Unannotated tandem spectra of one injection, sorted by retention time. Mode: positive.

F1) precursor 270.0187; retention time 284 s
{"peakList": [[56.970, 667], [71.953, 667], [81.998, 667], [103.928, 1000], [110.073, 667], [118.955, 667], [142.004, 667], [170.053, 667], [188.009, 1000], [211.758, 667]]}

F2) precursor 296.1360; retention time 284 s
{"peakList": [[46.065, 500], [46.993, 250], [48.057, 250], [57.077, 250], [59.052, 250], [87.058, 500], [136.077, 1000], [146.059, 500], [149.033, 750], [156.041, 750]]}

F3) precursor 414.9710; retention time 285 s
{"peakList": [[53.914, 200], [56.080, 200], [87.040, 200], [96.885, 200], [119.084, 400], [230.089, 400], [256.980, 400], [272.024, 600], [311.929, 400], [314.035, 1000]]}

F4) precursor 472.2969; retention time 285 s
{"peakList": [[49.077, 500], [70.067, 1000], [74.089, 500], [136.064, 500], [169.098, 1000], [274.988, 1000], [314.040, 1000], [355.118, 1000], [371.091, 1000], [412.166, 1000]]}

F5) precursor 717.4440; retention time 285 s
{"peakList": [[100.911, 333], [142.100, 333], [151.036, 333], [168.025, 333], [172.127, 333], [212.977, 333], [215.142, 333], [219.197, 333], [499.318, 1000], [600.357, 1000]]}

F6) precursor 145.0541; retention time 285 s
{"peakList": [[42.918, 115], [43.942, 115], [44.053, 115], [56.051, 134], [62.930, 1000], [74.102, 134], [84.876, 134], [85.033, 268], [122.926, 134], [129.046, 134]]}

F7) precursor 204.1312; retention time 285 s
{"peakList": [[43.019, 25], [57.035, 25], [60.083, 88], [85.036, 1000], [144.107, 23]]}

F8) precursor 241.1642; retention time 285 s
{"peakList": [[58.066, 166], [60.082, 22], [70.066, 23], [84.083, 98], [85.030, 583], [98.978, 136], [128.108, 51], [144.105, 30], [196.101, 78], [241.163, 1000]]}

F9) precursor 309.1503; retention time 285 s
{"peakList": [[81.047, 47], [122.075, 525], [140.057, 45], [170.069, 1000], [188.080, 398], [241.163, 39]]}

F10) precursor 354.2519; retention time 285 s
{"peakList": [[81.050, 53], [122.075, 397], [140.060, 53], [141.061, 53], [170.071, 1000], [188.080, 573], [241.165, 132], [268.119, 53], [272.024, 53], [326.258, 53]]}

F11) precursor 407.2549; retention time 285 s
{"peakList": [[60.083, 26], [85.029, 90], [145.053, 62], [204.131, 1000]]}

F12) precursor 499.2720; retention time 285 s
{"peakList": [[60.081, 42], [85.029, 105], [110.082, 42], [134.979, 42], [145.057, 63], [204.131, 1000], [239.120, 42], [249.106, 42], [439.080, 63], [481.264, 63]]}

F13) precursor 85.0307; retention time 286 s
{"peakList": [[42.036, 1000], [43.025, 104], [43.992, 104], [44.997, 313], [48.909, 104], [53.004, 104], [55.025, 104], [57.036, 104], [72.963, 209], [85.034, 209]]}

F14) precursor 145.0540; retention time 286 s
{"peakList": [[42.063, 133], [43.018, 266], [51.919, 133], [52.036, 133], [55.053, 133], [56.050, 266], [57.032, 133], [62.930, 1000], [63.067, 133], [85.030, 532]]}

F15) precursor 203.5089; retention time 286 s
{"peakList": [[60.082, 41], [85.032, 1000]]}

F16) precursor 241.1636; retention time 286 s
{"peakList": [[58.066, 173], [70.067, 25], [84.082, 102], [85.032, 101], [98.099, 19], [98.978, 142], [128.112, 51], [144.104, 20], [196.101, 76], [241.163, 1000]]}

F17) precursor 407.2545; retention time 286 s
{"peakList": [[60.082, 29], [85.030, 102], [145.053, 53], [204.131, 1000], [241.163, 21]]}

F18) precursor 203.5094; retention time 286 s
{"peakList": [[60.083, 41], [85.032, 1000]]}

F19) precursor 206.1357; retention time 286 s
{"peakList": [[43.018, 31], [57.035, 31], [58.066, 23], [60.081, 92], [61.086, 22], [85.030, 1000], [86.034, 382], [87.037, 565], [144.104, 20]]}

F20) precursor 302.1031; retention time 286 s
{"peakList": [[85.030, 464], [86.034, 97], [87.034, 271], [98.979, 1000], [147.990, 139], [172.952, 97], [183.004, 351], [192.039, 97], [206.020, 247], [220.039, 281]]}

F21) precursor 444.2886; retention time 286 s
{"peakList": [[85.030, 98], [145.059, 29], [204.129, 1000], [241.163, 153], [403.069, 23]]}

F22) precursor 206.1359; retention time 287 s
{"peakList": [[43.019, 37], [57.035, 32], [60.082, 119], [61.086, 29], [83.000, 26], [84.083, 23], [85.032, 1000], [86.034, 527], [87.035, 814], [146.110, 23]]}

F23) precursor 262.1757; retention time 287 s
{"peakList": [[59.051, 67], [60.083, 55], [85.030, 1000], [144.107, 40], [145.054, 44], [262.176, 28]]}

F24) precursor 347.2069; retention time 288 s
{"peakList": [[72.082, 73], [74.061, 56], [86.098, 1000], [95.063, 58], [115.053, 108], [130.056, 85], [147.081, 79], [170.055, 77], [215.144, 46], [248.138, 85]]}

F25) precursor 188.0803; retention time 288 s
{"peakList": [[58.995, 156], [65.038, 113], [99.028, 371], [100.078, 102], [106.069, 160], [107.074, 274], [139.049, 881], [140.057, 335], [152.060, 479], [170.069, 1000]]}

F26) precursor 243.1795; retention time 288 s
{"peakList": [[58.065, 123], [72.082, 55], [84.082, 111], [98.978, 25], [116.112, 68], [128.110, 21], [197.171, 1000], [198.117, 28], [243.177, 658]]}

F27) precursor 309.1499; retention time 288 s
{"peakList": [[81.047, 34], [122.075, 452], [140.058, 31], [170.069, 1000], [188.080, 379]]}

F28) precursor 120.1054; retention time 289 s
{"peakList": [[44.052, 57], [55.054, 46], [58.068, 1000], [59.076, 654], [60.084, 129], [61.030, 46], [77.042, 157], [91.057, 84], [102.095, 764], [103.058, 212]]}

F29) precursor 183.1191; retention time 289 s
{"peakList": [[91.055, 354], [92.062, 1000], [95.054, 204], [96.055, 321], [119.056, 103], [120.054, 480], [123.046, 110], [124.050, 372], [137.084, 301], [183.116, 216]]}

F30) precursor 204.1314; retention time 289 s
{"peakList": [[60.083, 49], [85.032, 1000]]}

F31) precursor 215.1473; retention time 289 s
{"peakList": [[60.081, 26], [72.082, 112], [85.032, 1000]]}

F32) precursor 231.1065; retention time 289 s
{"peakList": [[43.056, 35], [45.034, 35], [49.022, 35], [70.066, 1000], [72.085, 69], [98.976, 69], [113.072, 139], [114.059, 69], [116.074, 980], [117.082, 69]]}

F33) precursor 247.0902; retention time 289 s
{"peakList": [[41.038, 153], [48.910, 153], [49.070, 153], [70.073, 153], [72.083, 307], [84.047, 307], [99.081, 307], [112.079, 307], [118.091, 613], [136.066, 1000]]}

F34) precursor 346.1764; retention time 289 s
{"peakList": [[60.048, 246], [70.076, 246], [72.081, 246], [74.062, 491], [86.099, 246], [98.988, 737], [102.953, 246], [116.071, 831], [188.013, 1000], [268.137, 368]]}

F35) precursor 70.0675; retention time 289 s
{"peakList": [[41.040, 82], [42.036, 44], [42.306, 11], [43.055, 85], [43.882, 11], [44.052, 33], [50.260, 11], [53.043, 22], [68.050, 108], [70.067, 1000]]}

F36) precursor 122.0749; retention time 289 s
{"peakList": [[42.037, 500], [43.052, 500], [53.910, 500], [57.034, 500], [58.065, 500], [59.074, 500], [70.072, 1000], [81.040, 500], [85.883, 500], [92.050, 500]]}

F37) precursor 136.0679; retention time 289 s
{"peakList": [[65.042, 139], [77.044, 70], [91.057, 1000], [92.027, 104], [94.045, 70], [107.054, 330], [109.020, 70], [118.074, 70], [119.038, 542], [136.071, 139]]}

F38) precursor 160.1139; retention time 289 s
{"peakList": [[43.022, 158], [45.046, 237], [46.066, 1000], [55.030, 237], [71.066, 737], [73.030, 237], [84.046, 316], [88.089, 158], [90.060, 158], [100.091, 158]]}

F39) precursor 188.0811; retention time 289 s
{"peakList": [[58.994, 108], [65.040, 108], [72.082, 135], [99.031, 217], [106.069, 180], [107.074, 321], [139.049, 794], [140.055, 353], [152.057, 460], [170.068, 1000]]}

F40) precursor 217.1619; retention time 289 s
{"peakList": [[45.033, 130], [70.068, 261], [72.083, 261], [74.064, 261], [84.083, 391], [98.976, 1000], [101.953, 261], [107.074, 261], [139.059, 261], [171.156, 823]]}

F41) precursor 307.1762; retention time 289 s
{"peakList": [[44.968, 88], [53.949, 88], [55.031, 176], [69.069, 88], [70.066, 176], [216.112, 176], [243.129, 176], [261.176, 439], [269.096, 176], [307.177, 1000]]}

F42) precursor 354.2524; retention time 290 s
{"peakList": [[41.041, 37], [52.069, 37], [58.068, 110], [71.935, 73], [78.942, 73], [239.858, 73], [241.157, 183], [261.167, 73], [307.182, 73], [354.255, 1000]]}

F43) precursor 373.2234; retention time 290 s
{"peakList": [[70.068, 826], [86.098, 485], [127.091, 154], [143.125, 97], [155.088, 1000], [160.039, 58], [171.118, 170], [219.145, 58], [258.150, 77], [268.179, 112]]}

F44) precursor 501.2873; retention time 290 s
{"peakList": [[70.067, 667], [72.085, 667], [90.057, 667], [155.086, 1000], [185.105, 667], [219.135, 667], [256.181, 667], [269.091, 667], [441.132, 667], [484.253, 667]]}

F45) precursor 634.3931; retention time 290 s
{"peakList": [[67.045, 48], [85.098, 24], [113.042, 24], [117.876, 24], [120.074, 24], [142.885, 24], [154.823, 24], [160.034, 24], [501.210, 48], [634.393, 1000]]}

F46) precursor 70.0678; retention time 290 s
{"peakList": [[41.040, 66], [42.035, 45], [43.056, 98], [44.052, 29], [53.040, 13], [54.035, 9], [68.051, 120], [70.068, 1000]]}

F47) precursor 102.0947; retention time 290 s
{"peakList": [[41.038, 75], [42.034, 75], [43.055, 75], [58.065, 1000], [59.075, 366], [61.029, 75], [68.053, 75], [70.067, 372], [72.046, 75], [74.004, 75]]}

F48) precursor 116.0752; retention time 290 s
{"peakList": [[43.056, 27], [68.051, 25], [70.068, 1000]]}

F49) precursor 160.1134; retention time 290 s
{"peakList": [[70.068, 1000]]}

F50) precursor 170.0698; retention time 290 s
{"peakList": [[55.055, 37], [58.996, 37], [65.041, 92], [70.997, 37], [85.013, 74], [99.029, 55], [107.077, 55], [138.040, 247], [139.049, 1000], [170.069, 74]]}

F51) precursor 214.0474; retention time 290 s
{"peakList": [[54.988, 27], [56.965, 46], [70.065, 203], [71.952, 20], [72.959, 20], [98.978, 1000], [106.004, 27], [116.990, 20], [136.010, 76], [154.021, 27]]}

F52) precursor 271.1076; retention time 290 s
{"peakList": [[56.966, 135], [70.067, 336], [72.965, 135], [98.979, 1000], [106.004, 135], [121.994, 135], [136.011, 202], [152.007, 202], [154.021, 380], [156.039, 269]]}

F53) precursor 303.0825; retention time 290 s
{"peakList": [[56.964, 253], [70.067, 253], [83.982, 253], [86.100, 253], [105.988, 253], [116.074, 253], [127.043, 506], [142.006, 253], [174.045, 380], [188.017, 1000]]}

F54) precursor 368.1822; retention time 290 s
{"peakList": [[57.035, 23], [70.067, 35], [116.071, 47], [188.011, 23], [205.093, 23], [207.101, 59], [235.099, 141], [253.110, 1000], [271.007, 35], [271.125, 59]]}

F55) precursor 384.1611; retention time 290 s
{"peakList": [[70.068, 35], [116.070, 74], [136.006, 24], [154.021, 122], [251.079, 42], [269.090, 1000], [287.101, 78]]}

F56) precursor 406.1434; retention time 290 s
{"peakList": [[116.074, 47], [154.021, 38], [269.088, 275], [291.075, 1000], [309.081, 47]]}

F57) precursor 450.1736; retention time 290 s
{"peakList": [[116.073, 35], [138.058, 35], [220.038, 35], [269.090, 47], [275.094, 47], [291.070, 77], [300.080, 23], [317.090, 47], [324.658, 23], [335.102, 1000]]}

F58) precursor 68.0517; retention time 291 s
{"peakList": [[41.040, 664], [41.815, 166], [42.033, 332], [43.578, 166], [46.498, 166], [51.664, 166], [53.008, 332], [61.839, 166], [63.795, 166], [68.052, 1000]]}

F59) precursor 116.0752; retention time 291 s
{"peakList": [[43.055, 23], [68.051, 22], [70.071, 1000]]}

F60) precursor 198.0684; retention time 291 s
{"peakList": [[70.068, 1000], [98.976, 20]]}

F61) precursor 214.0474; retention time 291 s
{"peakList": [[54.987, 52], [56.966, 113], [70.065, 427], [71.952, 22], [72.962, 22], [98.978, 1000], [106.001, 43], [136.011, 105], [152.010, 30], [154.023, 58]]}

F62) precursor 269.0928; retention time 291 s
{"peakList": [[56.965, 127], [70.069, 521], [72.962, 86], [98.978, 96], [106.001, 232], [136.010, 593], [152.007, 194], [154.023, 1000], [172.032, 102], [269.090, 122]]}

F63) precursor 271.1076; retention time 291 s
{"peakList": [[56.965, 177], [70.068, 387], [72.964, 89], [98.982, 177], [136.011, 221], [152.007, 133], [154.023, 1000], [156.037, 177], [172.036, 133], [269.090, 133]]}

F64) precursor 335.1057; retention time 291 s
{"peakList": [[56.966, 261], [70.068, 174], [98.975, 174], [116.074, 349], [132.999, 174], [154.030, 261], [220.032, 1000], [275.097, 261], [317.100, 261], [335.105, 436]]}

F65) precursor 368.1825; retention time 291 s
{"peakList": [[70.068, 26], [116.071, 42], [138.043, 26], [189.097, 21], [207.107, 34], [209.120, 21], [235.099, 108], [253.112, 1000], [271.121, 95]]}

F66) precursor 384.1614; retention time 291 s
{"peakList": [[70.068, 35], [116.073, 51], [154.021, 87], [251.079, 35], [253.108, 22], [269.093, 1000], [287.104, 39]]}

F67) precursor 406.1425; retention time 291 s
{"peakList": [[116.073, 33], [138.056, 33], [154.027, 33], [194.020, 25], [269.090, 421], [287.101, 42], [291.072, 1000], [309.081, 42]]}

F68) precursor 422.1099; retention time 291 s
{"peakList": [[63.009, 30], [70.065, 61], [116.074, 91], [133.150, 30], [269.093, 91], [291.075, 357], [307.102, 91], [309.091, 61], [325.053, 91], [422.113, 1000]]}

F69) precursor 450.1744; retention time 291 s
{"peakList": [[220.032, 86], [238.058, 27], [269.088, 112], [275.097, 153], [300.068, 41], [317.093, 68], [334.079, 27], [335.107, 1000], [368.075, 27], [422.096, 55]]}

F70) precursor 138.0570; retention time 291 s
{"peakList": [[40.913, 857], [41.040, 857], [41.997, 857], [42.959, 857], [43.986, 857], [59.938, 1000], [86.946, 1000], [89.123, 1000], [95.078, 1000], [96.048, 1000]]}

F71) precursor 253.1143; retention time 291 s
{"peakList": [[68.024, 250], [70.067, 1000], [71.044, 250], [84.925, 250], [86.009, 250], [96.081, 250], [138.048, 500], [152.021, 500], [189.092, 750], [235.101, 500]]}

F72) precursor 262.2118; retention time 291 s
{"peakList": [[44.049, 156], [59.047, 156], [69.074, 156], [70.063, 312], [85.029, 719], [88.078, 942], [102.093, 234], [106.095, 234], [144.110, 234], [244.195, 1000]]}

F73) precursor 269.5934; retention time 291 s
{"peakList": [[70.067, 521], [71.070, 146], [72.963, 146], [88.081, 146], [105.998, 146], [116.074, 219], [136.011, 425], [154.022, 1000], [155.033, 293], [172.029, 219]]}

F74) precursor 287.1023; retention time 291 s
{"peakList": [[70.066, 1000], [71.065, 333], [81.046, 333], [104.082, 667], [154.027, 667], [155.030, 667], [188.011, 667], [211.993, 667], [239.040, 667], [269.097, 667]]}

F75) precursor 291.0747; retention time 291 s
{"peakList": [[56.927, 500], [70.066, 500], [80.955, 500], [84.874, 500], [106.062, 500], [110.884, 1000], [116.077, 500], [116.930, 1000], [120.080, 500], [159.032, 1000]]}

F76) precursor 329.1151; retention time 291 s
{"peakList": [[70.066, 399], [98.976, 257], [136.011, 101], [154.023, 294], [168.037, 123], [214.042, 1000], [223.084, 81], [269.091, 828], [271.105, 101], [287.099, 81]]}

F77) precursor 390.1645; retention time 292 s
{"peakList": [[59.083, 22], [71.060, 22], [98.987, 67], [160.037, 67], [190.042, 45], [214.044, 166], [269.088, 67], [273.080, 45], [275.092, 1000], [293.114, 45]]}

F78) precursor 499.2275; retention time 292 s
{"peakList": [[138.053, 26], [154.023, 26], [269.091, 1000], [275.095, 66], [287.104, 53], [384.160, 187]]}

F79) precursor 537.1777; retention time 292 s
{"peakList": [[73.045, 35], [147.071, 35], [194.187, 35], [222.092, 35], [269.088, 86], [281.066, 86], [282.063, 86], [384.152, 52], [416.063, 69], [422.105, 1000]]}

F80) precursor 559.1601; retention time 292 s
{"peakList": [[63.030, 26], [116.074, 26], [124.929, 26], [138.061, 26], [141.818, 26], [269.088, 370], [384.155, 815], [422.102, 171], [444.124, 53], [559.160, 1000]]}

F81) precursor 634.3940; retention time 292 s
{"peakList": [[43.020, 35], [101.065, 35], [145.942, 35], [160.041, 70], [161.009, 35], [333.394, 70], [384.160, 70], [398.160, 70], [559.157, 175], [634.392, 1000]]}

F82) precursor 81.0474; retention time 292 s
{"peakList": [[40.021, 1000], [41.030, 48], [42.995, 48], [47.031, 48], [47.914, 48], [51.072, 48], [51.897, 48], [53.902, 48], [54.037, 225], [61.981, 48]]}

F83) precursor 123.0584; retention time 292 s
{"peakList": [[41.026, 409], [42.036, 1000], [51.028, 123], [53.042, 184], [54.037, 123], [68.052, 123], [77.041, 800], [80.051, 481], [81.046, 349], [82.054, 184]]}

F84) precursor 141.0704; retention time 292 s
{"peakList": [[54.033, 38], [68.051, 84], [81.048, 1000], [95.063, 437], [123.059, 80]]}

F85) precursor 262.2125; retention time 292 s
{"peakList": [[72.086, 228], [81.049, 171], [85.028, 285], [88.079, 285], [93.072, 171], [95.060, 228], [101.061, 171], [102.097, 171], [244.199, 1000], [262.212, 561]]}

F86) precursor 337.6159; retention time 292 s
{"peakList": [[55.041, 500], [60.960, 500], [68.054, 500], [70.067, 1000], [72.086, 500], [83.032, 500], [101.068, 1000], [106.090, 1000], [220.040, 1000], [244.206, 1000]]}

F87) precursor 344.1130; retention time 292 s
{"peakList": [[56.958, 47], [70.069, 94], [79.031, 47], [89.046, 47], [98.990, 189], [116.074, 94], [150.060, 1000], [168.072, 141], [188.011, 189], [303.077, 189]]}

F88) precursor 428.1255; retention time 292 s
{"peakList": [[70.071, 31], [73.023, 31], [116.073, 61], [150.059, 61], [160.044, 154], [183.004, 61], [198.066, 193], [253.110, 1000], [271.118, 154], [368.183, 154]]}

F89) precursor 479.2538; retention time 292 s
{"peakList": [[70.068, 352], [74.064, 352], [116.074, 1000], [203.114, 527], [221.122, 527], [227.105, 527], [253.105, 527], [328.167, 878], [329.120, 352], [364.090, 703]]}

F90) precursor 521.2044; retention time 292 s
{"peakList": [[41.005, 53], [66.026, 53], [78.079, 53], [98.042, 53], [116.077, 53], [138.063, 53], [290.181, 105], [291.073, 1000], [406.136, 561], [424.131, 105]]}

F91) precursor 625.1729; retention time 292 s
{"peakList": [[67.998, 117], [85.028, 117], [102.016, 117], [125.978, 117], [138.060, 117], [160.037, 235], [291.080, 352], [406.142, 235], [510.102, 1000], [625.177, 235]]}

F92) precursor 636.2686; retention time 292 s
{"peakList": [[88.866, 107], [98.076, 107], [116.073, 107], [138.036, 107], [172.835, 107], [192.871, 107], [373.064, 215], [406.130, 601], [424.129, 215], [521.192, 1000]]}

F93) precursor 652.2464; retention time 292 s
{"peakList": [[116.073, 67], [151.071, 67], [153.866, 67], [160.042, 67], [166.067, 67], [173.997, 67], [185.034, 67], [209.753, 67], [422.114, 1000], [537.182, 134]]}

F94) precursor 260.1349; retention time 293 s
{"peakList": [[44.923, 47], [70.067, 94], [72.082, 47], [77.067, 47], [84.044, 47], [86.049, 47], [97.979, 47], [98.980, 1000], [130.058, 94], [200.069, 94]]}

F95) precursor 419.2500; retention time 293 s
{"peakList": [[57.068, 333], [72.083, 667], [98.982, 667], [129.108, 667], [147.114, 1000], [149.027, 1000], [188.015, 667], [230.009, 667], [304.076, 1000], [419.248, 667]]}

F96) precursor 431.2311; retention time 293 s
{"peakList": [[70.069, 109], [74.062, 109], [104.055, 73], [116.074, 1000], [138.063, 73], [142.093, 73], [155.091, 73], [160.035, 73], [256.135, 109], [298.150, 903]]}

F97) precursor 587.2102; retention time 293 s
{"peakList": [[116.080, 239], [154.839, 119], [160.034, 239], [169.163, 239], [252.140, 239], [285.171, 239], [357.090, 1000], [406.127, 239], [472.141, 733], [505.118, 239]]}

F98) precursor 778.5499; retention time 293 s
{"peakList": [[70.067, 236], [116.073, 1000], [153.074, 118], [330.976, 118], [348.257, 118], [603.811, 118], [607.418, 118], [632.496, 118], [663.478, 295], [717.138, 118]]}

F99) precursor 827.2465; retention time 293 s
{"peakList": [[160.039, 200], [192.933, 200], [202.875, 200], [205.103, 200], [367.776, 400], [369.984, 400], [629.379, 400], [712.133, 400], [767.225, 400], [827.236, 1000]]}

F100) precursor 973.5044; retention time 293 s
{"peakList": [[152.138, 63], [153.910, 63], [200.152, 63], [201.177, 63], [265.025, 63], [349.138, 63], [409.342, 127], [484.202, 127], [764.075, 127], [973.494, 1000]]}

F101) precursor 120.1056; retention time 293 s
{"peakList": [[43.019, 196], [55.057, 23], [58.067, 1000], [59.075, 410], [60.083, 166], [61.029, 31], [77.042, 95], [102.094, 801], [103.058, 31], [120.106, 39]]}

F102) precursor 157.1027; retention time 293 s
{"peakList": [[42.033, 61], [58.066, 21], [70.067, 1000], [84.073, 21], [98.979, 35], [102.092, 28], [111.094, 21], [116.076, 28], [157.103, 44]]}

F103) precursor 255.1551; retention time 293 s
{"peakList": [[70.068, 585], [72.960, 133], [98.978, 1000], [110.076, 844], [136.016, 133], [154.025, 222], [156.085, 133], [168.037, 178], [172.950, 133], [214.044, 454]]}

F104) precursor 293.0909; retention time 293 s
{"peakList": [[51.900, 500], [56.968, 500], [66.000, 500], [70.068, 1000], [91.054, 500], [98.982, 500], [110.073, 1000], [112.964, 500], [170.060, 1000], [216.076, 1000]]}

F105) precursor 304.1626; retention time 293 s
{"peakList": [[70.068, 365], [84.046, 29], [116.074, 1000], [130.053, 148]]}

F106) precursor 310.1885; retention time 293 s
{"peakList": [[70.065, 1000], [116.076, 843], [122.073, 445], [123.080, 187], [170.067, 531], [171.070, 501], [188.080, 246], [189.084, 426], [213.126, 571], [269.090, 246]]}

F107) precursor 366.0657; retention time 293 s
{"peakList": [[43.018, 28], [70.068, 640], [95.041, 28], [116.074, 1000], [123.083, 56], [170.066, 84], [171.079, 84], [188.086, 56], [213.128, 113], [269.102, 56]]}

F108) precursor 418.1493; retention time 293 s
{"peakList": [[64.939, 120], [70.071, 120], [75.036, 120], [86.100, 120], [116.073, 759], [123.020, 120], [154.079, 120], [167.213, 120], [173.099, 120], [303.077, 1000]]}

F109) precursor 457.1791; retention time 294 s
{"peakList": [[41.021, 98], [46.984, 98], [64.090, 196], [117.080, 196], [183.055, 491], [227.043, 393], [298.123, 1000], [303.096, 196], [342.121, 393], [457.182, 294]]}

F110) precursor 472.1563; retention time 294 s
{"peakList": [[49.927, 113], [63.907, 113], [64.925, 113], [109.142, 113], [116.056, 113], [123.030, 113], [143.041, 113], [168.964, 113], [314.035, 225], [357.090, 1000]]}

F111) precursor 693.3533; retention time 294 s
{"peakList": [[137.052, 200], [160.042, 400], [354.955, 400], [357.085, 400], [372.149, 400], [503.256, 1000], [578.114, 400], [586.310, 400], [604.298, 400], [675.328, 400]]}

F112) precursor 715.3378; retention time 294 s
{"peakList": [[106.131, 29], [165.835, 29], [169.132, 29], [246.167, 29], [247.005, 29], [256.880, 29], [582.081, 57], [644.306, 57], [693.324, 57], [715.328, 1000]]}

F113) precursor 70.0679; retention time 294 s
{"peakList": [[41.041, 116], [42.035, 27], [43.057, 47], [44.052, 16], [51.024, 5], [53.043, 65], [54.012, 11], [68.051, 83], [70.067, 1000]]}

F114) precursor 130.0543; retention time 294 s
{"peakList": [[41.039, 168], [42.033, 42], [43.031, 42], [56.050, 210], [57.070, 42], [60.055, 42], [67.058, 42], [70.068, 1000], [84.047, 514], [103.057, 84]]}

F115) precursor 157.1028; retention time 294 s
{"peakList": [[42.035, 99], [70.067, 1000], [116.077, 23], [157.101, 21]]}

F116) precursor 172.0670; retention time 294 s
{"peakList": [[40.030, 77], [43.054, 90], [56.050, 90], [65.042, 181], [70.067, 641], [84.044, 1000], [85.056, 90], [130.051, 271], [139.004, 90], [154.046, 90]]}

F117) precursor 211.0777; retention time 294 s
{"peakList": [[56.050, 157], [83.054, 78], [84.047, 1000], [102.053, 78], [108.048, 78], [122.033, 78], [123.061, 78], [130.055, 560], [149.050, 78], [180.916, 78]]}

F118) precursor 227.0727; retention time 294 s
{"peakList": [[46.022, 179], [56.044, 179], [70.069, 539], [71.065, 179], [77.024, 179], [84.046, 718], [84.998, 179], [112.056, 1000], [116.076, 359], [168.145, 539]]}

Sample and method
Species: Homo sapiens
MS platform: ABI Sciex 6600 TripleTOF
Material: breast cancer cells
Strain: MCF-7
Genotype: YEATS6 knockdown
Run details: chromatography: Reversed phase; ACQUITY UPLC BEH Amide (100 x 2.1mm,1.7um); sample source: MCF-7 cell
Title: Untargeted metabolomic profile in control and YEATS4 knockdown MCF-7 cells
